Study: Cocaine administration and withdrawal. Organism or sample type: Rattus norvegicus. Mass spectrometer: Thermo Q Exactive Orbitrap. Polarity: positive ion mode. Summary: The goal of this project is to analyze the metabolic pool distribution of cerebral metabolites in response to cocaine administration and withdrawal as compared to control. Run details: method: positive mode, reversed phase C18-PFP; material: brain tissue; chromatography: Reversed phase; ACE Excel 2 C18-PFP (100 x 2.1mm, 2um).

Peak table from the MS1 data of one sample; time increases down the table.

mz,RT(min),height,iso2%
908.6,3.17,1.6e5,-
757.1,3.17,1.5e5,-
759.8,3.17,9.4e4,-
694.8,3.17,9.2e4,-
748.5,3.17,6.6e4,-
648.1,3.17,6.6e4,-
681.2,3.17,6.4e4,-
805.2,3.17,6.3e4,-
188.1,3.17,5.8e4,-
822.9,3.17,5.8e4,-
610.3,3.17,5.6e4,-
844.3,3.17,5.3e4,-
944.5,3.17,4.6e4,-
645.1,3.17,4.1e4,-
871.9,3.17,4.0e4,-
861.8,3.17,3.8e4,-
796.3,3.17,3.7e4,-
632.5,3.17,3.4e4,-
209.1,3.17,3.4e4,-
835.9,3.17,3.3e4,-
293.2,3.18,1.3e5,-
926.0,3.18,7.5e4,-
502.6,3.18,5.4e4,-
735.0,3.18,4.1e4,-
697.3,3.18,3.4e4,-
762.4,3.19,6.0e4,-
919.8,3.19,4.9e4,-
695.4,3.19,4.5e4,-
779.3,3.19,4.4e4,-
216.3,3.19,3.9e4,-
227.2,3.19,3.8e4,-
634.0,3.19,3.6e4,-
277.2,3.19,3.5e4,-
249.2,3.19,8.1e4,-
540.6,3.19,5.6e4,-
935.5,3.19,5.5e4,-
893.1,3.19,5.3e4,-
712.2,3.19,4.4e4,-
900.6,3.19,4.4e4,-
733.9,3.19,4.0e4,-
828.5,3.19,3.5e4,-
755.2,3.19,3.3e4,-
228.1,3.19,3.3e4,-
689.9,3.19,3.3e4,-
540.1,3.20,6.3e4,-
981.4,3.20,4.9e4,-
876.6,3.20,4.8e4,-
961.2,3.20,4.6e4,-
844.9,3.20,4.2e4,-
603.0,3.21,8.1e4,-
769.8,3.21,6.6e4,-
661.6,3.21,4.9e4,-
736.3,3.21,4.8e4,-
725.9,3.21,4.6e4,-
888.1,3.21,4.3e4,-
780.1,3.21,3.9e4,-
503.3,3.21,3.7e4,-
583.3,3.21,1.1e5,-
839.3,3.21,1.0e5,-
908.0,3.21,7.4e4,-
359.2,3.21,5.5e4,-
825.9,3.21,5.4e4,-
768.7,3.21,4.4e4,-
930.7,3.21,3.8e4,-
797.1,3.21,3.7e4,-
841.3,3.21,3.5e4,-
688.3,3.21,3.5e4,-
807.9,3.21,3.4e4,-
816.1,3.22,9.7e4,-
319.3,3.22,9.7e4,-
815.3,3.22,7.3e4,-
263.3,3.22,7.2e4,-
874.7,3.22,5.7e4,-
734.7,3.22,5.5e4,-
690.9,3.22,4.6e4,-
881.2,3.22,4.3e4,-
790.2,3.22,3.9e4,-
815.7,3.23,1.1e5,-
915.2,3.23,7.4e4,-
361.3,3.23,4.0e4,-
791.9,3.23,1.2e5,-
907.4,3.23,7.8e4,-
729.9,3.23,6.1e4,-
588.0,3.23,6.0e4,-
232.1,3.23,4.6e4,-
917.9,3.23,4.2e4,-
991.9,3.23,3.9e4,-
785.4,3.24,1.3e5,-
698.0,3.24,6.6e4,-
174.1,3.24,5.7e4,-
604.2,3.24,4.0e4,-
808.9,3.25,9.2e4,-
912.5,3.25,7.3e4,-
938.8,3.25,7.0e4,-
904.6,3.25,6.2e4,-
704.2,3.25,5.3e4,-
739.1,3.25,4.4e4,-
727.7,3.25,4.3e4,-
513.9,3.25,4.0e4,-
666.0,3.25,3.8e4,-
909.3,3.25,3.5e4,-
763.6,3.25,1.1e5,-
723.6,3.25,8.4e4,-
706.7,3.25,7.0e4,-
698.4,3.25,6.6e4,-
923.6,3.25,5.4e4,-
720.5,3.25,5.4e4,-
732.0,3.25,5.3e4,-
582.5,3.25,5.2e4,-
900.3,3.25,4.6e4,-
496.3,3.25,4.1e4,-
718.5,3.26,1.5e5,-
904.1,3.26,7.0e4,-
940.5,3.26,7.0e4,-
906.2,3.26,6.2e4,-
709.7,3.26,5.7e4,-
722.6,3.26,5.6e4,-
672.7,3.26,5.2e4,-
678.5,3.26,4.3e4,-
922.6,3.26,3.9e4,-
250.2,3.26,3.7e4,-
921.3,3.26,3.5e4,-
222.2,3.26,3.5e4,-
714.5,3.27,1.1e5,-
897.7,3.27,1.0e5,-
790.6,3.27,8.5e4,-
672.1,3.27,6.8e4,-
726.8,3.27,5.4e4,-
749.8,3.27,5.2e4,-
914.1,3.27,4.3e4,-
705.0,3.27,4.2e4,-
955.8,3.27,3.9e4,-
826.3,3.27,3.9e4,-
970.1,3.27,3.8e4,-
642.1,3.27,3.6e4,-
315.2,3.27,6.8e4,-
223.1,3.27,5.3e4,-
814.5,3.27,4.6e4,-
813.2,3.27,4.5e4,-
932.8,3.27,4.2e4,-
206.2,3.27,3.6e4,-
792.9,3.27,3.6e4,-
743.5,3.28,6.1e4,-
746.4,3.28,5.8e4,-
872.2,3.28,3.5e4,-
764.6,3.29,3.5e4,-
713.9,3.29,3.5e4,-
664.5,3.29,3.3e4,-
860.6,3.29,1.5e5,-
666.8,3.29,1.2e5,-
688.7,3.29,9.8e4,-
194.1,3.29,6.0e4,-
866.1,3.29,5.1e4,-
177.0,3.29,4.9e4,-
641.6,3.29,4.4e4,-
747.9,3.29,3.7e4,-
938.3,3.29,3.5e4,-
748.9,3.29,3.5e4,-
192.1,3.30,1.5e5,-
683.4,3.30,4.3e4,-
299.2,3.30,4.1e4,-
193.3,3.30,3.6e4,-
291.3,3.30,3.5e4,-
744.2,3.30,3.5e4,-
901.3,3.31,1.5e5,-
731.2,3.31,9.0e4,-
732.5,3.31,7.5e4,-
248.1,3.31,5.8e4,-
207.0,3.31,4.5e4,-
733.3,3.31,8.9e4,-
759.4,3.31,6.2e4,-
792.1,3.31,4.2e4,-
213.1,3.31,4.0e4,-
621.7,3.32,8.1e4,-
303.3,3.32,6.7e4,-
162.0,3.32,5.9e4,-
811.8,3.32,4.8e4,-
810.9,3.32,4.2e4,-
532.5,3.32,4.1e4,-
275.2,3.32,3.7e4,-
155.1,3.32,3.7e4,-
676.7,3.32,3.6e4,-
218.2,3.33,7.1e4,-
831.8,3.33,5.9e4,-
649.5,3.33,4.7e4,-
104.2,3.33,4.3e4,-
141.2,3.33,4.1e4,-
797.5,3.33,1.3e5,-
918.6,3.33,7.5e4,-
917.7,3.33,5.7e4,-
804.1,3.33,5.7e4,-
540.6,3.33,4.3e4,-
661.3,3.33,3.9e4,-
723.1,3.33,3.8e4,-
907.6,3.33,3.7e4,-
825.1,3.33,3.7e4,-
778.6,3.33,3.5e4,-
219.1,3.33,3.3e4,-
918.2,3.34,8.4e4,-
913.9,3.34,7.0e4,-
